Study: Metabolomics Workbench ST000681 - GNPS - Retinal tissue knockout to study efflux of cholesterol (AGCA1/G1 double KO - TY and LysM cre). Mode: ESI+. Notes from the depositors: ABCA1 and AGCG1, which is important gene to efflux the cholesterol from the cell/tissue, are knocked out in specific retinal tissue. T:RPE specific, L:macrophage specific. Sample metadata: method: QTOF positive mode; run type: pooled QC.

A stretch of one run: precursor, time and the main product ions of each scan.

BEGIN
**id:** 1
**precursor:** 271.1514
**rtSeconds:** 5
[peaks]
271.1485/100
193.0764/13
215.0575/11
59.0618/10
170.0830/10
193.1293/5
60.0502/1
END

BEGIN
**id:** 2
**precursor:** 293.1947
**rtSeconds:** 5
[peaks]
271.1504/100
271.1195/33
293.1927/25
101.0596/24
193.1431/11
230.1541/10
59.0607/7
193.1250/7
199.0964/5
271.2123/3
171.0567/2
171.0696/2
END

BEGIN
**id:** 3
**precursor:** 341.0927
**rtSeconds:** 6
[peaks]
309.2267/100
341.0924/40
326.2560/27
324.2052/23
307.2181/22
175.1306/21
289.1989/18
307.1965/17
326.1936/16
324.1722/14
324.2351/13
271.1484/13
221.1249/11
294.1817/10
271.2205/10
326.2963/9
161.0951/9
159.0750/9
END

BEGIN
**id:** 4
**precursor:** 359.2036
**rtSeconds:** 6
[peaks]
309.2278/100
359.2020/88
341.0941/72
271.1497/40
324.2246/37
342.0847/29
175.1292/24
324.2497/24
161.0998/22
341.1672/20
326.1956/20
324.1837/20
301.1385/19
203.1014/19
279.1669/17
293.2032/17
342.1049/15
326.2343/15
END

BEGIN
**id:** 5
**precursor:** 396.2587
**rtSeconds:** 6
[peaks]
359.2068/100
309.2263/58
396.2564/56
341.0908/35
359.3757/24
271.1541/22
101.0598/18
175.1353/17
342.0975/16
341.1646/15
324.2442/14
351.2380/14
379.2314/13
341.2355/13
326.2197/11
293.1983/10
324.2233/10
217.1443/10
END

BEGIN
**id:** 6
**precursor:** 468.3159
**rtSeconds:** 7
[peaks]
396.2602/100
359.2016/52
309.2272/38
283.1745/36
451.3584/14
359.3734/14
133.0867/14
341.1005/11
313.1956/10
326.2509/9
379.2812/9
324.2394/8
159.0653/8
341.0885/8
115.0740/8
396.2127/8
379.2331/7
87.0459/7
END

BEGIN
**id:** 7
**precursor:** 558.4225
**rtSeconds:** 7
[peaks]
468.3174/100
558.4247/95
468.3783/60
396.2660/42
396.2458/37
283.1710/33
309.2285/27
359.2057/21
175.1305/18
233.1737/15
541.3992/12
359.2225/11
342.1027/11
59.0507/9
396.3583/9
177.1130/9
117.0921/8
468.2467/8
END

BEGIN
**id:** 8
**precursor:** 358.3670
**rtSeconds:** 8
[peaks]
358.3681/100
341.0931/89
292.9845/18
228.1942/12
274.9762/11
228.0847/7
340.3587/6
175.1473/6
341.2722/6
228.2296/5
152.0599/4
265.0629/4
247.0522/4
341.3098/4
256.9660/4
149.0597/3
211.1681/3
229.0298/3
END

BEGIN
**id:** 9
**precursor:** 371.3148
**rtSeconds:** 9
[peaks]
358.3683/100
341.0928/71
59.0622/53
292.9816/16
358.1919/14
274.9781/9
371.3198/6
340.3569/5
228.1958/5
358.3153/4
358.2289/4
247.0568/3
341.2712/3
358.1538/3
147.0625/3
228.0887/2
341.1598/2
358.1189/2
END

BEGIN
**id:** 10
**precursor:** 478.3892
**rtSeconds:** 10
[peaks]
371.2030/100
358.3676/57
341.0918/49
371.2536/27
88.1120/14
358.1948/9
292.9896/9
461.2424/8
371.3289/8
354.2157/6
371.1393/6
371.3114/5
358.2920/5
358.2285/5
311.1771/5
358.1435/5
259.1874/4
199.0810/4
END

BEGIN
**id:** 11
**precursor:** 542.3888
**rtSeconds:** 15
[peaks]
149.0225/100
542.3883/81
525.3652/15
101.0596/3
175.1319/2
507.3418/2
209.0828/2
275.1861/2
217.1467/2
177.1042/2
121.0288/1
524.4047/1
301.1426/1
293.2019/1
159.1035/1
261.1725/1
525.4065/1
191.0676/1
END

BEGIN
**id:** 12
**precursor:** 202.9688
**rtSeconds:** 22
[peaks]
202.9675/100
120.9660/99
135.0021/75
104.9913/6
145.1050/6
135.1192/6
129.0705/5
125.0960/5
136.9399/5
102.0890/4
133.1031/3
62.9903/2
161.0691/2
119.0144/1
END

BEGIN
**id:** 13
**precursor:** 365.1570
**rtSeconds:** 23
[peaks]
365.1566/100
202.9686/20
284.9711/15
186.9942/8
268.9964/6
285.1081/3
225.0349/2
283.0347/2
285.0712/1
283.0722/1
203.0634/1
269.1387/1
267.0841/1
269.0793/1
226.0231/1
END

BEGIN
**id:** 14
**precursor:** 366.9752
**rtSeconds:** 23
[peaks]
365.1575/100
284.9713/69
202.9679/44
366.9746/16
268.9968/12
186.9937/10
120.9659/9
104.9930/3
307.0448/2
283.0742/2
283.0321/2
285.0793/2
203.0658/2
285.1082/2
225.0351/1
365.0306/1
364.0070/1
END

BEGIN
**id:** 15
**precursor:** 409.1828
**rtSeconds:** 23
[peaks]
409.1827/100
365.1564/13
284.9713/12
202.9681/6
367.1546/4
366.9746/3
268.9976/2
186.9954/2
244.9528/1
END

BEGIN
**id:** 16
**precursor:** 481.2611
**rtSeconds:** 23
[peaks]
453.2093/100
481.2608/27
409.1826/17
317.1133/7
136.9388/3
316.9213/2
218.9420/2
300.9450/2
202.9677/2
END

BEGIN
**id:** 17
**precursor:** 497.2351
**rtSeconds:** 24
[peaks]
497.2356/100
453.2089/25
481.2621/15
409.1840/4
317.1140/3
218.9411/3
136.9391/2
316.9180/1
495.6616/1
480.9353/1
300.9470/1
202.9680/1
END

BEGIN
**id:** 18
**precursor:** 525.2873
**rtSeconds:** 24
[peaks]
497.2359/100
525.2897/14
453.2073/11
481.2633/6
360.9615/2
409.1803/1
317.1166/1
END

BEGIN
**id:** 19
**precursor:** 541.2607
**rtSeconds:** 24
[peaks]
541.2612/100
497.2352/38
525.2863/15
453.2094/4
481.2645/2
360.9631/1
524.9774/1
539.5461/1
361.0109/1
409.1836/1
376.9325/1
525.2182/1
END

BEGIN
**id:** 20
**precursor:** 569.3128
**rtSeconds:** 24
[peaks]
541.2621/100
497.2332/21
569.3060/12
525.2897/6
291.0403/2
481.2631/1
453.2144/1
END

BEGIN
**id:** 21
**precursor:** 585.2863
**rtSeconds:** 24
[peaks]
585.2847/100
541.2606/67
569.3087/15
497.2358/12
569.2035/6
525.2871/4
291.0401/2
307.0118/2
569.2433/1
583.4186/1
421.0046/1
299.1369/1
568.2424/1
END

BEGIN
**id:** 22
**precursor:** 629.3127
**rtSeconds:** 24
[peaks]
585.2881/100
629.3137/68
541.2611/39
569.3116/7
351.0998/6
497.2360/6
585.1726/6
569.1973/2
525.2953/2
585.2329/2
307.0175/2
585.3895/2
317.1092/1
381.1043/1
END

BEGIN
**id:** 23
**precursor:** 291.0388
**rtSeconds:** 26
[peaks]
251.1248/100
291.0381/59
209.1190/57
149.0228/54
181.0846/36
223.0894/34
181.0695/22
153.0551/18
251.1849/18
251.0623/13
223.1267/12
218.9464/11
251.1607/9
233.1149/9
167.0786/8
219.1070/8
209.0787/8
209.0621/7
END

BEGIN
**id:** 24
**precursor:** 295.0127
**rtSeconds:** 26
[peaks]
295.0091/100
291.1189/50
291.0414/48
251.1238/31
209.1136/20
181.0792/16
277.1018/16
212.9683/11
223.0876/10
59.0633/9
290.9062/7
251.0639/7
158.0520/6
149.0204/6
218.9435/6
251.1768/5
251.1965/5
223.1412/4
END

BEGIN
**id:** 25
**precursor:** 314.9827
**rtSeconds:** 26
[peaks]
295.0125/100
295.1146/94
59.0624/50
291.1128/39
150.9769/32
295.1581/31
291.0372/29
277.1050/27
251.1237/13
209.1160/13
235.0944/11
213.0990/9
295.0616/9
233.0831/8
212.9713/8
291.1471/8
223.0876/7
251.1615/7
END

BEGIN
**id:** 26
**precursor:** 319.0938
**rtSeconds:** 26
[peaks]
319.0957/100
315.1326/21
315.0901/14
315.1760/12
295.0102/11
295.1148/6
291.1160/4
233.0364/4
295.1534/3
251.1255/3
138.9949/3
150.9757/2
277.1078/2
291.0320/2
315.2309/2
287.1437/2
314.9834/2
233.1170/2
END

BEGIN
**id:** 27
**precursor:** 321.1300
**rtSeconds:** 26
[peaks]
319.0966/100
321.1302/42
315.1308/15
315.0892/7
295.0141/6
315.1799/6
233.0384/4
295.1372/4
319.1846/4
295.1122/3
138.9962/3
280.0432/3
277.1085/2
291.0344/2
301.1488/2
259.1090/2
140.9935/2
297.1167/2
END

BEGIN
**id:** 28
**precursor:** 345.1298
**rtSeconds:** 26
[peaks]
319.0926/100
321.1307/73
345.1313/24
315.1302/10
295.1090/7
295.0177/7
328.0823/7
315.1062/6
262.9779/5
321.0848/5
315.1718/5
321.2020/5
295.1414/4
235.0366/4
319.1755/4
315.1899/4
59.0622/3
321.2716/3
END

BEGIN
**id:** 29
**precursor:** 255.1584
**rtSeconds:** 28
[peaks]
185.0947/100
213.1042/60
231.1008/58
192.1604/57
214.0936/56
213.1598/48
255.1554/44
195.1381/39
237.1545/37
174.1465/36
137.0955/30
170.0801/29
141.0669/28
152.0593/28
157.1200/28
167.0681/28
194.1019/26
196.1456/25
END

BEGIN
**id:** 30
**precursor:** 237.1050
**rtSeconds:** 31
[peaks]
194.0968/100
237.1016/88
192.0791/40
225.1437/34
151.1113/20
193.0895/17
225.1968/16
149.0614/15
211.1209/15
211.1359/14
193.1212/14
115.0489/13
225.1074/13
119.0833/12
165.0677/12
207.1308/11
225.1673/10
165.1234/10
END

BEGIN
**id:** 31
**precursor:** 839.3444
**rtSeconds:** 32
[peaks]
453.1657/100
425.1348/29
839.3398/16
387.1790/7
404.2047/5
437.1920/2
790.3763/1
END

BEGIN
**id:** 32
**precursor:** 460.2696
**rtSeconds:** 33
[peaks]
453.1678/100
460.2697/29
437.1928/10
119.0854/10
415.2112/10
135.0795/3
281.1384/1
END

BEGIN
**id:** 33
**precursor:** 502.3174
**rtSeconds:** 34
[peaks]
502.3159/100
473.2644/62
88.1124/45
453.1734/2
415.2126/1
460.2701/1
119.0845/1
END

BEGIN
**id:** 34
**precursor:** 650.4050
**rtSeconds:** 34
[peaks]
502.3158/100
650.4047/52
219.1738/43
514.3151/28
473.2643/23
415.2100/17
514.1861/9
119.0847/5
432.2393/3
135.0807/2
281.1367/2
472.1776/1
END

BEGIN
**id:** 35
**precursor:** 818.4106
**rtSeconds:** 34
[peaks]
415.2112/100
432.2380/68
818.4128/27
387.1796/26
404.2063/21
502.3161/12
650.4066/11
119.0850/9
219.1737/7
281.1375/6
514.3165/3
473.2658/3
135.0797/2
267.1227/2
295.1173/1
397.2010/1
514.1855/1
END

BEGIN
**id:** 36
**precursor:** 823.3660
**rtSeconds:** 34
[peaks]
437.1927/100
415.2120/74
823.3651/36
432.2384/27
409.1615/25
387.1799/19
818.4076/17
404.2055/7
281.1397/5
650.4048/3
119.0852/3
502.3195/2
267.1219/1
397.1994/1
135.0798/1
END

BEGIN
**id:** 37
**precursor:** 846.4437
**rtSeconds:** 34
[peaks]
415.2096/100
432.2365/60
846.4421/40
281.1369/17
119.0846/14
135.0791/6
397.1996/6
295.1169/6
437.1942/5
413.8950/3
823.3746/3
416.8524/2
416.3856/2
409.1638/2
430.8672/2
147.0636/1
416.0638/1
133.0637/1
END

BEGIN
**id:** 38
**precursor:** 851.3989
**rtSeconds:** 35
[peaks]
437.1922/100
851.3968/68
415.2113/16
281.1376/3
435.8056/2
119.0846/2
432.2389/2
END

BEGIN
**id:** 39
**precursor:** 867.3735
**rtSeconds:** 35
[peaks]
453.1664/100
867.3723/40
437.1939/27
851.4030/3
451.7289/2
END

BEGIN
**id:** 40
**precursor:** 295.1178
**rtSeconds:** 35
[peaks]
286.1440/100
201.0546/72
171.0441/10
143.0483/10
133.0647/7
135.0434/5
115.0539/5
173.0586/5
277.2201/4
159.0416/3
295.1168/3
209.1183/2
151.0989/2
269.2137/2
149.0253/1
END

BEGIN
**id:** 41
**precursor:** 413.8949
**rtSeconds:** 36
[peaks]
286.1442/100
201.0538/53
397.2026/48
119.0863/12
277.2123/10
397.2597/9
171.0414/7
295.1104/7
295.2243/6
133.0646/5
143.0479/5
88.1154/5
171.1170/4
397.2402/3
295.2346/3
397.3089/2
173.0595/2
209.1204/2
END

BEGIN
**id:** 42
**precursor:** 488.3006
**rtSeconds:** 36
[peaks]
418.2215/100
488.3003/76
74.0979/44
286.1459/15
435.2518/14
135.0805/9
119.0868/9
397.2058/8
136.0837/7
284.1460/6
201.0558/5
283.1422/5
435.1703/4
120.0887/4
397.2691/2
137.0853/2
417.2279/2
281.1386/2
END

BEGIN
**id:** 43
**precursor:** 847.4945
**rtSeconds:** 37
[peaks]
415.2105/100
416.2152/96
432.2375/48
433.2424/48
119.0853/13
281.1382/11
282.1419/6
120.0886/5
135.0802/5
295.1174/3
398.2041/2
397.2013/2
286.1437/2
296.1218/1
414.8934/1
136.0835/1
413.8934/1
147.0649/1
END

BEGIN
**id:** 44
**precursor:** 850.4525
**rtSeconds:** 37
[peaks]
416.2162/100
415.2125/95
433.2371/22
417.2163/16
437.1940/14
418.2208/13
432.2379/13
119.0861/13
850.4587/12
281.1385/12
847.4451/11
434.2440/10
435.2479/8
282.1422/6
120.0888/5
419.2244/5
135.0804/5
436.2448/3
END

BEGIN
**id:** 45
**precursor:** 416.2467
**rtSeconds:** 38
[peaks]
119.0857/100
120.0889/72
135.0803/13
136.0836/8
282.1414/5
133.0645/3
281.1373/3
149.0596/3
107.0860/2
117.0697/2
398.2044/2
134.0682/2
296.1211/2
91.0550/2
129.0539/2
118.0725/1
147.0650/1
108.0895/1
END

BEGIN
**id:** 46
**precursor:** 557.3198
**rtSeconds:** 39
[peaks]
416.2154/100
143.1171/24
119.0853/12
120.0884/9
143.1539/4
557.3243/3
135.0807/2
136.0822/2
282.1412/2
133.0634/1
281.1343/1
398.2056/1
437.1855/1
END

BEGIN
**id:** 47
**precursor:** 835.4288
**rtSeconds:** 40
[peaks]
421.2191/100
437.1928/76
835.4231/47
751.3063/10
337.1043/4
439.2281/4
416.2157/3
420.2201/2
751.4753/1
287.1453/1
END

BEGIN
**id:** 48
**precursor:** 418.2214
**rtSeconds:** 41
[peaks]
418.2182/100
119.0854/44
120.0886/44
121.0920/14
135.0799/6
136.0837/5
133.0637/3
401.1973/3
137.0858/3
122.0957/2
117.0700/2
284.1497/2
383.2196/1
283.1461/1
134.0693/1
267.1244/1
400.2143/1
118.0737/1
END

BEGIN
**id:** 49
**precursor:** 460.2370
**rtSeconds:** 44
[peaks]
453.1686/100
119.0856/25
415.2106/23
443.2052/15
135.0801/7
281.1398/3
END

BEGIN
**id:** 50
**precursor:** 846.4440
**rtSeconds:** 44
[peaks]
415.2107/100
432.2373/55
846.4427/37
281.1382/13
119.0854/13
135.0800/4
473.2654/4
397.2010/4
295.1176/3
413.8953/2
430.8651/1
END

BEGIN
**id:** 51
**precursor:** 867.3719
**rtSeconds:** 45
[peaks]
453.1673/100
437.1942/22
867.3740/19
851.3991/1
END

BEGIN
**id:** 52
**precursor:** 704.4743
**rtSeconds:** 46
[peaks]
290.2698/100
456.1719/14
456.3546/10
456.2914/8
439.3318/8
421.3319/4
403.3216/3
415.2142/3
375.3287/2
385.3141/2
327.2022/2
END

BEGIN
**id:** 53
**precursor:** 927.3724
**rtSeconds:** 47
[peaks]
513.1786/100
927.3829/67
415.2091/51
867.3615/47
369.1830/22
800.4109/14
432.2380/12
386.2094/11
453.1592/11
471.1707/6
513.3577/5
437.1939/5
313.1211/4
281.1394/2
379.1054/2
449.1532/1
290.2719/1
END

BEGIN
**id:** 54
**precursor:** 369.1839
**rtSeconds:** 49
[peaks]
290.2686/100
313.1201/42
242.2482/28
369.1813/24
257.0563/6
83.0500/5
175.0153/4
352.2470/2
274.2743/2
271.2219/2
227.0454/2
133.0629/1
272.2584/1
147.1177/1
288.2547/1
END

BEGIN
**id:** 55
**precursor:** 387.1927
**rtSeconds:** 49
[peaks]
313.1200/100
369.1823/94
387.1961/75
370.1860/53
331.1304/38
314.1241/36
175.0142/22
257.0580/10
227.0453/5
275.0656/4
133.0663/3
231.0795/3
83.0502/3
258.0615/3
145.1012/2
201.1291/2
173.1311/2
134.0692/2
END

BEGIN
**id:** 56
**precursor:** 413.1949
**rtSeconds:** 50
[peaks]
387.1980/100
370.1864/76
133.0646/76
331.1305/56
314.1250/49
313.1215/46
369.1829/46
279.1217/34
413.1983/31
175.0148/21
263.1273/13
257.0601/8
115.0747/6
396.2774/5
258.0625/4
129.0562/4
386.2026/4
395.1850/4
END

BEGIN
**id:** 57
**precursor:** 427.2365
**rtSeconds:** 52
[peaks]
427.2347/100
419.1841/60
59.0628/56
410.2830/5
419.3216/4
279.2290/3
297.2440/3
119.0865/3
410.3204/2
419.2987/2
149.0215/2
280.1700/2
409.3337/2
419.2743/2
391.3192/1
297.2030/1
150.0284/1
285.1133/1
END

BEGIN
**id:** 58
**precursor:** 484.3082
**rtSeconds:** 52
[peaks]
484.3051/100
427.2368/60
449.3632/24
88.1131/22
431.3521/21
419.1865/18
467.3692/18
413.3410/15
403.3587/12
467.3236/8
427.1442/6
427.3034/5
427.3451/5
389.3445/4
410.3121/4
101.0597/3
395.3333/2
283.1766/2
END

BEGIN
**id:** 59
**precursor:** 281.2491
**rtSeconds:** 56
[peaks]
151.0279/100
133.0641/86
150.0258/82
149.0231/62
207.0906/15
135.0795/9
281.2480/8
206.0864/6
121.0288/4
122.0300/4
123.0321/4
263.2362/4
69.0719/2
205.0858/2
245.2292/2
149.1314/2
151.0738/2
147.0650/2
END

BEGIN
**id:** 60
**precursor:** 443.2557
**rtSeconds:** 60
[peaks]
251.1273/100
443.2536/84
59.0623/67
133.0643/55
385.2009/36
402.2247/22
389.3416/18
235.1317/13
426.3134/11
407.3557/8
367.1917/7
343.1319/6
399.3265/5
321.2386/5
425.3619/5
399.1979/5
402.3944/5
147.1148/4
END

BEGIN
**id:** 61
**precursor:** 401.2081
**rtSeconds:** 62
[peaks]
335.1252/100
365.1371/95
318.2995/64
59.0620/61
337.2255/37
88.1123/28
274.2721/20
401.2093/18
354.2553/11
256.2615/10
89.1163/7
365.2354/7
354.2397/6
133.0652/5
354.3429/5
365.2781/5
203.1278/5
365.2094/5
END

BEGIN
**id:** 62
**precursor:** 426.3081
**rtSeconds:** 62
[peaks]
365.1346/100
335.1244/80
318.3018/49
401.2138/25
401.2833/23
337.2197/21
274.2691/17
354.2508/15
101.0609/14
409.2754/13
365.2357/13
401.2461/11
409.2936/10
401.3500/10
256.2572/8
133.0638/7
365.1728/7
134.0676/7
END

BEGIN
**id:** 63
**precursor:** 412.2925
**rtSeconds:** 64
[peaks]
398.3255/100
398.2023/59
367.2703/18
264.1335/12
208.1035/11
384.3365/11
395.2681/11
207.1022/10
135.0799/10
384.3084/8
337.2278/6
133.0645/6
233.1772/5
59.0504/5
263.1267/5
136.0847/5
337.1318/4
199.1115/4
END

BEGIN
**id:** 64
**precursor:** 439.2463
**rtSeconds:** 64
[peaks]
415.2120/100
398.3295/19
432.2393/18
135.0796/15
398.2066/14
281.1382/11
119.0848/10
391.1539/7
391.1808/4
412.2783/4
384.3306/4
133.0656/3
395.2698/3
412.3129/3
397.1979/2
359.2916/2
395.2564/2
367.2628/2
END

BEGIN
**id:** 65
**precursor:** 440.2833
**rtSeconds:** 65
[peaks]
415.2129/100
398.3277/19
281.1346/13
423.3327/11
391.1665/10
398.2070/10
432.2533/9
432.2296/7
283.1780/5
367.2765/5
133.0877/4
384.3362/4
412.3047/3
261.1125/3
135.0811/3
87.0451/3
203.1272/3
133.0674/3
END

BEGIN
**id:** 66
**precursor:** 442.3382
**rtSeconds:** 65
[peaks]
415.2108/100
425.3118/22
440.3460/21
440.2903/19
442.3402/18
391.1590/17
423.3313/15
398.3337/14
398.2049/13
432.2408/12
283.1781/11
281.1324/9
439.2074/8
440.3758/7
440.3185/7
263.1290/7
412.2581/6
384.3096/6
END

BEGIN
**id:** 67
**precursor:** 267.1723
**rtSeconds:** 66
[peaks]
149.0236/100
98.9840/93
155.0477/40
267.1715/31
263.1275/25
211.1105/22
133.0671/7
262.9789/5
263.2296/5
80.9722/4
263.1834/4
263.2055/3
57.0697/2
161.1297/2
117.0899/1
263.2582/1
62.9719/1
57.0327/1
END

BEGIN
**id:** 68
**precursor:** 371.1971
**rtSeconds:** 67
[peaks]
301.1395/100
149.0224/98
59.0622/56
205.0863/20
313.1436/18
371.1956/15
313.2270/5
279.1571/5
185.1314/4
313.2501/4
121.0246/2
119.0848/2
301.2037/2
245.0752/2
133.0667/2
147.0627/2
151.0777/1
139.0764/1
END

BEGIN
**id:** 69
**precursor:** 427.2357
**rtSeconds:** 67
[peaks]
301.1419/100
149.0219/78
59.0629/64
427.2378/43
313.1412/33
371.2015/22
205.0858/20
279.1601/9
185.1367/8
313.2284/7
215.1328/7
410.2799/6
266.2091/6
371.2311/6
157.1048/6
371.2914/5
410.2267/4
371.1512/4
END

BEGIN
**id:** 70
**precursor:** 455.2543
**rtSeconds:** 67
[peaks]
59.0624/100
301.1414/41
455.2523/38
427.2383/28
149.0227/14
313.1458/13
205.0891/10
371.1920/6
371.2119/5
371.2829/4
427.3121/4
313.2344/3
185.1322/2
119.0835/2
157.1028/2
279.0929/2
427.2678/2
427.2864/2
END

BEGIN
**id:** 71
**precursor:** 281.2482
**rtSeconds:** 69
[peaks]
151.0258/100
150.0256/73
149.0222/49
207.0923/11
133.0653/10
281.2499/8
122.0307/7
57.0716/6
121.0276/5
123.0336/3
206.0885/3
137.1365/3
58.0733/3
249.1360/3
84.0837/3
245.2162/3
235.2456/3
121.1022/3
END

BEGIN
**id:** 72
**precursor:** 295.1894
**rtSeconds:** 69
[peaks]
150.0265/100
151.0269/97
149.0245/76
281.1632/44
289.1583/27
281.2426/15
263.2327/15
281.2148/14
295.1934/14
133.0655/14
281.0988/14
263.2411/12
131.0878/12
289.2049/8
147.0836/7
221.1203/6
189.1633/6
175.1107/6
END

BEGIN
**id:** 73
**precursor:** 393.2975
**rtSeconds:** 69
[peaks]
335.2778/100
149.0222/75
352.2342/62
150.0260/61
297.2474/27
280.1751/26
195.1229/23
279.2321/22
352.1934/22
352.2675/20
151.0301/19
295.2232/18
206.0907/18
295.1660/16
352.2961/14
352.3469/14
59.0622/14
289.1559/14
END

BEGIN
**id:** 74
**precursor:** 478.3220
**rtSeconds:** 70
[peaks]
424.3425/100
478.3196/29
337.2719/21
467.3154/8
399.2518/5
462.3572/4
467.3812/4
445.3270/2
467.2493/2
449.3645/2
245.2266/2
399.3338/2
289.2093/2
413.3321/2
449.3499/2
422.9950/2
291.2404/1
431.3432/1
END
